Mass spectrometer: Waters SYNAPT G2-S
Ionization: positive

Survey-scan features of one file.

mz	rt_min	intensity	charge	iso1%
663.450	0.57	5.1e4	-	-
173.083	0.61	1.5e4	-	-
202.119	0.61	1.1e4	-	-
188.106	0.61	5.4e3	-	-
296.257	0.61	4.4e3	-	-
279.231	0.61	3.3e3	-	-
119.085	0.61	3.2e3	-	-
204.137	0.61	2.1e3	-	-
298.272	0.61	1.9e3	-	-
255.064	0.63	4.9e5	1	12
285.074	0.63	2.1e4	1	16
269.080	0.63	1.4e4	-	-
313.069	0.63	5.4e3	-	-
199.075	0.63	3.1e3	-	-
137.059	0.63	1.9e3	-	-
323.057	0.64	4.8e4	-	-
243.101	0.64	3.7e4	-	-
123.044	0.64	3.1e4	1	8
234.148	0.64	3.0e4	1	14
133.064	0.64	1.1e4	-	-
107.049	0.64	1.0e4	-	-
190.122	0.64	8.8e3	-	-
149.059	0.64	2.3e3	-	-
176.070	0.66	1.9e3	-	-
158.059	0.66	1.9e3	-	-
164.070	0.68	3.4e4	-	-
271.059	0.68	3.1e4	-	-
174.091	0.68	3.9e3	-	-
193.049	0.68	1.8e3	-	-
134.059	0.69	2.0e5	-	-
106.065	0.69	1.4e4	-	-
156.101	0.69	1.2e4	-	-
110.060	0.69	7.2e3	-	-
118.065	0.69	3.4e3	-	-
250.143	0.69	3.4e3	-	-
152.070	0.69	2.1e3	-	-
247.087	0.69	1.8e3	-	-
187.122	0.69	1.7e3	-	-
255.064	0.71	5.0e4	-	-
351.016	0.71	1.2e4	1	15
128.106	0.71	2.3e3	-	-
177.101	0.71	2.0e3	-	-
162.054	0.73	7.3e4	1	8
375.096	0.73	3.1e4	-	-
323.057	0.73	1.7e4	-	-
284.330	0.73	5.4e3	-	-
181.097	0.73	4.8e3	-	-
337.036	0.73	4.8e3	-	-
166.097	0.73	4.0e3	-	-
146.060	0.73	3.9e3	-	-
140.070	0.73	2.8e3	-	-
151.086	0.73	1.8e3	-	-
285.075	0.75	1.1e4	-	-
209.127	0.75	3.8e3	-	-
149.059	0.75	1.9e3	-	-
195.112	0.75	1.8e3	-	-
335.021	0.76	2.5e4	-	-
166.086	0.76	2.3e4	-	-
122.060	0.76	2.1e4	-	-
190.086	0.76	4.0e3	-	-
144.102	0.76	3.0e3	-	-
514.532	0.76	2.6e3	-	-
126.055	0.76	2.5e3	-	-
207.112	0.76	2.0e3	-	-
149.070	0.76	1.9e3	-	-
151.123	0.76	1.9e3	-	-
127.038	0.78	2.0e4	-	-
136.061	0.78	1.8e4	-	-
168.113	0.78	1.6e4	-	-
345.154	0.78	1.3e4	-	-
300.215	0.78	1.2e4	-	-
365.155	0.78	1.2e4	-	-
234.148	0.78	1.1e4	-	-
409.181	0.78	8.8e3	-	-
305.156	0.78	7.2e3	-	-
219.137	0.78	6.7e3	-	-
321.130	0.78	6.1e3	-	-
281.106	0.78	5.6e3	-	-
268.153	0.78	5.0e3	-	-
189.102	0.78	4.9e3	-	-
261.128	0.78	3.7e3	-	-
174.091	0.78	3.5e3	-	-
235.107	0.78	3.4e3	-	-
126.021	0.78	3.3e3	-	-
226.179	0.78	3.2e3	-	-
237.123	0.78	3.2e3	-	-
177.127	0.78	3.0e3	-	-
202.097	0.78	3.0e3	-	-
137.107	0.78	2.7e3	-	-
265.153	0.78	2.5e3	-	-
135.080	0.78	2.4e3	-	-
121.064	0.78	2.2e3	-	-
297.137	0.78	2.2e3	-	-
191.106	0.78	2.2e3	-	-
170.096	0.78	2.2e3	-	-
310.200	0.78	2.0e3	-	-
209.153	0.78	2.0e3	-	-
282.112	0.78	2.0e3	-	-
149.096	0.78	2.0e3	-	-
126.091	0.78	1.9e3	-	-
